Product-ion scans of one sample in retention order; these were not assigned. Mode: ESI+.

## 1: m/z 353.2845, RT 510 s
95.011	26
97.099	26
147.077	36
172.098	42
190.901	35
193.096	39
196.002	14
212.103	32
253.113	28
277.151	14
295.272	30
312.132	24
316.046	46
331.294	100
332.313	36
333.289	28
335.350	36
349.311	28
349.345	34

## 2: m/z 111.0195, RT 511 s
97.007	93
109.019	88
111.023	100

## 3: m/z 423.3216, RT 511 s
109.102	18
115.073	19
116.970	15
137.988	14
140.003	21
143.080	17
157.998	19
171.010	15
172.952	18
173.012	18
175.092	23
175.132	17
187.053	18
191.019	15
195.071	15
199.109	15
201.018	15
305.140	14
351.820	17
355.303	15
374.902	22
377.219	24
378.227	14
379.822	19
380.395	15
395.231	45
400.283	18
423.323	100

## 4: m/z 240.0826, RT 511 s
80.947	33
83.101	45
144.100	33
158.080	30
168.116	49
171.835	13
172.099	100
172.148	9
173.028	43
173.059	23
175.005	41
198.941	40
199.118	31
200.973	21
238.113	21
240.083	70

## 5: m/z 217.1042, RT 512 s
100.111	22
133.929	25
153.937	19
158.053	22
158.078	16
159.062	26
217.105	100

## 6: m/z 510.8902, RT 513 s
95.010	17
101.098	18
115.111	78
117.090	56
117.110	20
159.137	31
173.153	100
174.143	18
175.134	46
177.104	21
185.133	34
203.159	20
214.151	50
231.193	29
233.172	48
249.201	27
272.700	21
273.206	19
289.238	19
291.214	22
301.218	17
301.722	19
329.218	19
347.290	26
429.297	20
463.367	17
485.338	21
508.344	18

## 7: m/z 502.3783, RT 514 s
111.069	25
115.111	22
117.090	53
133.084	26
166.090	26
171.133	25
173.150	41
175.127	21
194.078	19
233.169	24
234.172	24
235.933	31
239.104	20
250.184	22
252.878	28
254.103	21
268.122	39
291.224	33
314.179	24
331.255	31
362.882	22
407.763	22
458.178	23
467.360	20
467.394	35
467.446	24
499.396	100
500.402	28

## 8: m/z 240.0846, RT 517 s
87.043	21
90.064	16
109.100	32
136.080	32
142.157	45
158.077	37
172.097	97
178.826	33
182.105	57
185.068	40
223.114	29
225.075	26
240.084	100

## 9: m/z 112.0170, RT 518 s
100.012	73
106.016	100

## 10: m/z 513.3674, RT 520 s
99.084	33
115.112	87
117.093	100
173.153	50
175.136	73
177.107	30
185.133	44
193.121	43
204.148	33
226.955	37
233.191	29
239.234	41
243.183	35
290.218	30
290.719	37
291.337	36
297.230	31
319.256	47
342.063	30
349.263	33
357.349	28
361.313	30
403.104	29
424.732	32
446.342	34
464.049	29
477.089	31
513.366	49

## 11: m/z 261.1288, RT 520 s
109.065	20
114.979	32
194.996	19
219.880	24
256.877	7
261.131	100

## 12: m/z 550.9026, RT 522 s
81.031	34
101.094	55
115.111	57
116.116	54
117.089	100
159.137	30
172.121	27
173.153	65
174.154	30
175.133	24
185.136	28
214.152	63
232.138	34
243.173	45
289.236	32
298.745	56
301.219	44
302.230	32
310.185	26
313.202	26
347.270	30
365.302	27
369.256	36
369.271	29
407.297	25
413.263	59
527.987	26
542.395	45

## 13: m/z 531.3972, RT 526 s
80.947	25
108.083	32
115.074	29
115.111	68
117.090	100
118.099	38
121.064	26
135.098	26
146.116	29
173.153	50
174.159	22
175.132	25
210.903	23
231.200	28
233.175	34
269.718	24
279.213	34
298.149	24
308.232	21
314.937	23
332.074	22
349.250	30
358.296	25
359.011	23
465.222	26
467.236	24
469.068	23
529.418	32

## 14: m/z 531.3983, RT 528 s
90.977	31
101.092	24
115.075	23
117.093	62
118.095	35
121.097	26
173.153	100
175.132	62
184.890	23
194.161	28
231.193	27
233.179	64
248.961	28
256.817	23
256.906	26
290.920	26
291.208	28
296.223	23
333.183	28
349.267	39
353.306	28
357.161	38
362.970	30
429.408	27
488.771	32
529.343	29
529.428	28
531.392	32

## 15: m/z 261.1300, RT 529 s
101.055	11
183.148	7
183.972	8
198.196	14
198.963	12
200.129	15
214.880	12
259.161	8
261.131	100

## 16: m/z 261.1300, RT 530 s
119.954	11
123.090	13
125.071	12
135.001	11
167.073	11
179.081	9
201.118	17
205.066	4
216.106	20
243.229	13
261.128	100

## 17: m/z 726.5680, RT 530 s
133.086	16
171.137	59
172.140	16
177.108	15
204.074	16
227.204	23
233.175	16
253.853	14
268.111	24
292.158	15
319.014	17
333.702	21
342.868	20
397.242	16
406.752	18
444.223	17
505.336	18
547.928	14
553.377	17
589.884	16
593.705	14
601.495	18
640.840	16
686.439	19
723.564	33
724.468	15
724.571	19
726.570	100

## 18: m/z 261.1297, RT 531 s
124.086	12
135.001	9
150.103	15
177.110	15
178.130	11
184.104	15
186.054	2
193.110	16
199.137	21
205.038	10
216.079	17
216.971	11
244.120	9
244.151	12
246.130	4
258.757	6
261.131	100

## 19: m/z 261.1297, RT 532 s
160.084	18
187.113	20
200.126	17
205.100	14
216.071	15
238.997	20
261.132	100

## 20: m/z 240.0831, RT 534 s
87.045	50
109.100	20
157.951	35
158.080	63
166.098	24
172.097	97
172.124	35
186.222	27
195.138	7
198.104	21
216.773	20
223.067	31
224.137	22
237.157	18
240.085	100

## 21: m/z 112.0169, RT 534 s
88.004	81
97.009	46
98.006	71
100.008	41
109.017	100

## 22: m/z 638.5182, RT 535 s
99.080	8
127.145	9
171.137	100
172.142	25
173.153	9
185.136	10
186.127	13
221.144	11
223.066	11
227.200	24
228.205	8
235.156	9
242.919	8
250.183	12
252.806	9
265.079	10
283.253	10
325.843	9
423.308	8
431.276	10
493.409	8
507.784	8
563.388	8
621.416	11
628.964	10
635.476	9
636.471	18
638.518	96

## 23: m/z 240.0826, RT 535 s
85.097	7
87.041	28
111.113	28
133.975	15
158.081	32
159.082	33
171.832	24
172.098	84
172.200	11
173.117	10
177.862	19
177.981	16
180.064	32
194.078	26
198.983	25
199.089	36
200.101	36
221.008	36
223.979	28
240.082	100

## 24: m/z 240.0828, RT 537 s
133.084	33
133.100	36
155.076	31
158.081	41
172.097	100
184.204	43
205.166	35
205.910	18
213.905	28
240.084	68

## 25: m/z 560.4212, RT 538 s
100.871	27
115.072	30
115.109	72
115.128	26
116.077	32
117.091	53
137.023	37
157.116	28
173.158	33
175.131	73
192.078	27
216.928	31
231.188	31
233.172	100
241.187	25
249.165	25
251.152	29
279.193	26
282.137	26
291.205	32
309.234	27
321.117	24
347.278	26
356.785	25
407.303	25
449.152	31
558.407	30
558.548	31

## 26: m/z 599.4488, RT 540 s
120.990	18
173.153	13
183.172	11
187.113	12
217.098	11
221.067	12
242.898	11
268.258	12
268.293	22
269.718	17
271.173	11
289.159	12
292.226	11
299.149	13
307.207	16
373.249	14
404.239	13
465.364	12
537.474	13
543.369	15
545.359	16
577.853	15
580.537	23
588.896	13
589.268	13
596.742	14
597.519	13
599.448	100

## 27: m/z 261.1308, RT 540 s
82.943	13
91.051	17
133.114	5
135.001	21
148.934	5
152.083	16
175.095	19
181.944	2
186.105	34
202.135	13
218.162	10
232.145	9
256.884	12
259.122	15
261.132	100

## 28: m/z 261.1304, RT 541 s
80.949	14
107.073	11
186.111	9
189.144	9
201.109	12
203.901	11
205.807	1
218.144	14
243.136	10
259.113	10
261.131	100

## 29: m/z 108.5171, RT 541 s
99.516	36
108.518	100

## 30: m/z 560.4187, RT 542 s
99.082	45
115.073	39
115.110	76
117.090	49
117.116	39
145.121	58
155.106	40
159.117	41
173.153	66
174.141	39
174.164	48
175.130	100
177.145	40
184.888	43
226.952	56
251.953	41
252.187	41
279.203	49
291.214	81
301.225	52
308.221	77
327.755	54
354.154	47
424.220	44
459.354	42
550.930	43
557.378	47
558.410	44

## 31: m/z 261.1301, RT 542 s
109.026	14
180.085	12
186.113	9
187.118	11
190.113	8
197.125	15
202.130	16
215.131	11
220.181	12
225.150	11
227.036	16
228.897	18
243.167	13
261.130	100

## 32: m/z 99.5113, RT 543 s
95.102	51
99.513	100

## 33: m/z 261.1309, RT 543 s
120.992	3
133.996	8
144.869	10
152.083	14
163.107	5
172.095	9
185.106	7
186.111	10
200.171	10
203.084	10
205.163	9
234.026	9
244.129	6
261.129	100

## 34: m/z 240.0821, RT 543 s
87.045	90
89.057	81
90.978	79
95.090	57
137.962	50
156.988	72
158.079	100
159.077	71
172.095	82
174.096	96
180.061	75
194.078	57
210.958	40

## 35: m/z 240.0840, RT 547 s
87.044	32
117.959	22
125.129	23
135.057	5
137.083	28
142.088	40
148.932	25
149.058	25
152.105	34
158.081	36
159.045	24
172.095	80
173.124	23
183.072	36
184.204	18
188.101	38
194.097	21
240.084	100

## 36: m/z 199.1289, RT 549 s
82.945	11
109.970	16
127.083	17
128.057	13
137.083	3
153.082	17
158.073	13
158.091	13
183.107	15
184.787	17
199.129	100

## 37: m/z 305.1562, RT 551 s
90.979	17
113.073	22
119.993	15
138.025	21
138.900	18
140.055	15
159.087	21
161.127	23
167.917	12
170.976	17
190.058	14
194.067	15
206.915	12
207.121	22
235.909	17
238.073	20
238.911	10
247.727	17
249.083	17
283.083	15
303.202	17
305.159	100

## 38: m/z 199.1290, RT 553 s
80.946	57
100.133	41
132.978	24
155.976	42
180.139	52
182.911	43
182.959	44
199.130	100

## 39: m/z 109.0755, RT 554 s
90.509	53
94.703	4
99.512	38
109.075	100

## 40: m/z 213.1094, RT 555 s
97.103	45
101.072	38
111.044	30
121.045	44
130.084	84
131.025	45
131.089	38
133.081	40
134.083	38
142.180	49
145.042	44
147.004	32
169.083	35
179.100	35
192.004	5
195.132	44
197.131	30
213.107	100

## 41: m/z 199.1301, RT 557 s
83.025	40
134.969	29
139.088	30
140.903	33
174.942	34
199.130	100

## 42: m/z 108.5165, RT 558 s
107.961	100

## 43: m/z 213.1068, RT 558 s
89.061	42
107.071	45
112.073	27
114.104	48
130.083	32
131.087	13
133.084	31
148.990	10
152.063	46
164.047	45
170.096	38
172.991	33
195.120	78
210.791	29
213.110	100

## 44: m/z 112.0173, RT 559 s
106.012	100
110.012	85

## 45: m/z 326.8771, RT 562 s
80.947	61
90.975	66
120.986	88
132.990	63
134.886	46
151.114	99
158.963	70
160.180	31
228.044	81
240.084	54
240.148	100
243.034	57
254.132	63
271.104	58
282.267	57
283.023	15
284.168	73
285.278	46
308.243	48
325.162	61
325.236	79
325.324	45

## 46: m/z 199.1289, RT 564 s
80.944	22
90.975	20
107.970	22
138.973	16
148.980	2
177.960	18
199.132	100

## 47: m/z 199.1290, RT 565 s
82.942	14
100.098	27
127.087	23
130.966	20
141.930	19
159.165	19
181.090	5
182.078	12
199.131	100

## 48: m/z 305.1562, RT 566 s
80.949	23
144.067	19
170.075	22
172.111	19
184.884	18
186.114	18
201.081	13
201.120	24
208.006	13
213.002	11
216.901	22
238.899	21
244.851	20
262.886	17
265.938	12
269.862	14
276.889	14
282.064	11
286.290	16
295.795	10
303.099	18
303.140	21
305.159	100

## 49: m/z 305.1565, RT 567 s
107.968	14
108.986	17
113.062	19
170.101	16
175.000	8
183.121	12
234.096	5
237.908	17
251.127	15
260.128	18
260.882	12
265.164	17
266.136	14
282.892	15
290.110	12
303.137	15
303.286	12
305.156	100

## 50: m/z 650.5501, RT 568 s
108.087	18
173.151	38
189.164	15
219.106	20
234.924	15
252.193	16
256.123	17
264.261	15
266.204	16
269.715	15
296.045	16
316.853	22
330.251	15
363.236	15
381.246	16
383.216	15
393.776	17
402.299	17
402.333	27
468.294	15
482.987	19
526.765	16
564.367	18
622.416	19
641.450	17
648.429	59
648.930	40
650.548	100

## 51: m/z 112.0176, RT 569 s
89.027	25
98.959	95
100.010	100

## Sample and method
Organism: Homo sapiens
Mass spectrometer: maXis
Method: C18 positive ESI, maXis Q-TOF
Time: week 0
Treatment: personal products before study
Clinical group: healthy
Material: skin swab, Arm
Study: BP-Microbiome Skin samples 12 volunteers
